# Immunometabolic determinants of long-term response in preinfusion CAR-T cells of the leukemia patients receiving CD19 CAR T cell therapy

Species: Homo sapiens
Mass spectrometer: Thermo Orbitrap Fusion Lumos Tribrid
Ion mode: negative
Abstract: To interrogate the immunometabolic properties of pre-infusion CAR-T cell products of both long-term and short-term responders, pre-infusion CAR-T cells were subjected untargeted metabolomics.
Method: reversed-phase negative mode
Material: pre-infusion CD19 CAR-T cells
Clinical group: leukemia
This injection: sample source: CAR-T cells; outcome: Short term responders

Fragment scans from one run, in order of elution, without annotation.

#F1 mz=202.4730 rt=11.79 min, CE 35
75.0048 7
92.9954 5
99.9254 14
108.9903 17
116.9281 100
116.9953 38
117.9282 15
154.9922 15
182.9870 19

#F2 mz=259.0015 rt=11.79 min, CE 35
154.9923 100
174.9985 65
178.9927 8
190.9927 11
192.9890 21
195.0059 12
196.9841 10
218.9877 11
238.9942 11
259.0014 19

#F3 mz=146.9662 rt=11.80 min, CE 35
61.9880 100

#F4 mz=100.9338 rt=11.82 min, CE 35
83.9306 41
100.9333 100

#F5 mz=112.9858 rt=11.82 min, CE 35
68.9955 100

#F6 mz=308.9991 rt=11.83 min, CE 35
96.9597 12
154.9923 7
204.9888 100
224.9955 29
240.9893 7
242.9861 6
245.0026 5
268.9843 10
288.9909 9
308.9989 15

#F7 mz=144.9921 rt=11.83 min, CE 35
80.9953 12
99.9254 12
100.9331 100

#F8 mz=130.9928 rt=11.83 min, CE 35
61.9880 20
62.9851 5
68.9978 11
82.9936 5
87.0447 20
97.9310 6
98.9387 9
113.9257 18
128.0080 3
130.9920 100

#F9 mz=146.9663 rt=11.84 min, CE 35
61.9880 100

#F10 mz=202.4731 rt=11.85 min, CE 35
75.0048 6
99.9254 12
108.9902 9
116.9280 100
116.9952 34
117.9282 12
154.9921 14
161.9967 8
182.9869 17

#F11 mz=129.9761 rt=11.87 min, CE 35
61.9880 100

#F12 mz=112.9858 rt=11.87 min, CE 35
68.9954 100

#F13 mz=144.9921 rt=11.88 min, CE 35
80.9955 12
99.9255 12
100.9333 100

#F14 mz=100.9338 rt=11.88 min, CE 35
83.9305 39
100.9332 100

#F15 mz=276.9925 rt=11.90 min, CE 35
116.9955 5
164.9966 6
192.9890 100
212.9956 14
216.9889 11
228.9895 6
236.9962 9
256.9844 10
257.0032 5
276.9918 20

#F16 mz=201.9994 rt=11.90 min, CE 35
99.9254 13
116.9282 100

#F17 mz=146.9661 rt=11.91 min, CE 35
61.9880 100

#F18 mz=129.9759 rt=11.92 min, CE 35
61.9880 100

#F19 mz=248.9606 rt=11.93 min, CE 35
112.9853 100
184.0017 4
228.9892 4

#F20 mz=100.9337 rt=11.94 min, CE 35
83.9305 43
100.9332 100

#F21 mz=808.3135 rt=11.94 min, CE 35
112.9853 100
129.9256 21
138.9713 19
140.9757 19
146.9659 24
248.9594 39
281.2484 36
316.9475 28
317.1800 27
730.2980 30

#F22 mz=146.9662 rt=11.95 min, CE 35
61.9880 100
100.9333 4
102.9316 13

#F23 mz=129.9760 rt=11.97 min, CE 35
61.9880 100

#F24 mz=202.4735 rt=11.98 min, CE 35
75.0049 6
79.9569 5
99.9254 20
100.9333 6
108.9907 8
116.9281 100
116.9954 47
117.9282 14
154.9921 14
182.9871 28

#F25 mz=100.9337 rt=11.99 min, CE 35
83.9306 40
100.9333 100

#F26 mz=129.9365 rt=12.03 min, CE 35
61.9880 100
83.9306 7
85.9463 4

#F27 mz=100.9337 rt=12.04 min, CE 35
83.9304 42
100.9331 100

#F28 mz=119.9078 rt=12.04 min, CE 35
61.9879 100
67.9384 19
69.9390 21
89.9252 22
119.9069 31

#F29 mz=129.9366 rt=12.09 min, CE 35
54.0076 4
61.9880 100
83.9305 6
88.0400 5

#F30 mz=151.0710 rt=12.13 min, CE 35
86.0510 42
88.0666 100
106.0772 87
151.0702 34

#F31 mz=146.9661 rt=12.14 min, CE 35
58.9586 7
61.9880 100
90.9710 4
102.9329 6
102.9485 6
118.9659 9
130.9393 4

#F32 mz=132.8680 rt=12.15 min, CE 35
63.9105 5
75.8948 5
82.9575 5
90.9065 5
99.9255 25
100.9333 59
106.9395 5
115.9203 100
132.8675 90

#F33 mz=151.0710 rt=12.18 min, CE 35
86.0511 33
88.0667 100
106.0773 88
118.8996 4
151.0703 32

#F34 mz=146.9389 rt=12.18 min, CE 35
58.9586 5
61.9880 100
102.9485 6
118.9659 5

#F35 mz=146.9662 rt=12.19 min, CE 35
58.9585 5
61.9879 100
102.9483 4

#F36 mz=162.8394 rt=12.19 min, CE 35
64.9034 8
91.0187 10
92.9953 12
94.9249 7
108.9891 9
118.9920 69
119.0499 17
134.0467 33
142.9920 10
162.8385 100

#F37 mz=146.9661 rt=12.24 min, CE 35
61.9880 100

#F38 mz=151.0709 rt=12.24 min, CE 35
86.0510 41
88.0666 100
106.0771 90
151.0703 36

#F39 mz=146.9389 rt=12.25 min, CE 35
61.9879 100

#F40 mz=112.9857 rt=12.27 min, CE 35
68.9954 100

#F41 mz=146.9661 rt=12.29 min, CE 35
61.9880 100

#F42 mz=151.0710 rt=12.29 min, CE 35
86.0510 37
88.0667 98
106.0772 100
151.0704 30

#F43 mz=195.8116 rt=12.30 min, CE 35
160.8418 100
195.8107 24

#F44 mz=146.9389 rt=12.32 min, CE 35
61.9880 100

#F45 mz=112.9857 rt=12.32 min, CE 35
68.9954 100

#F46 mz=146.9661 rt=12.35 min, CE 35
61.9880 100

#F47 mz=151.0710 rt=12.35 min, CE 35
86.0510 45
88.0666 100
106.0772 97
106.9928 5
107.0499 6
151.0703 33

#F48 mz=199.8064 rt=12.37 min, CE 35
162.8386 100
164.8355 98
199.8044 51

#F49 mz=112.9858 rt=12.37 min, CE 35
68.9954 100

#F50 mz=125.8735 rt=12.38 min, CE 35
65.9983 12
74.8881 10
125.8729 100

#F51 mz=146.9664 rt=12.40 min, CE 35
61.9880 100

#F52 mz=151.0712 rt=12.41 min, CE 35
86.0511 31
88.0667 100
106.0773 88
151.0703 35

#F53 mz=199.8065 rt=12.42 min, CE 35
162.8384 100
164.8354 91
199.8043 50

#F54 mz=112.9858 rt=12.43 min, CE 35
68.9954 100

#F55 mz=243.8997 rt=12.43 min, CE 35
61.9880 100
197.9061 24
243.8989 11

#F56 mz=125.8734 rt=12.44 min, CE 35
53.0175 15
61.9880 46
65.9985 16
125.8729 100

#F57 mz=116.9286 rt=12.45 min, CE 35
73.0291 12
99.9253 100
116.9280 81

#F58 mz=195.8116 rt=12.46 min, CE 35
160.8415 100
195.8104 23

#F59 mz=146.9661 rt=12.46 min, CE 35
61.9880 100

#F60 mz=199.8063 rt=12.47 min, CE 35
61.9881 7
109.9029 7
110.9104 4
162.8388 100
164.8357 88
199.8047 42
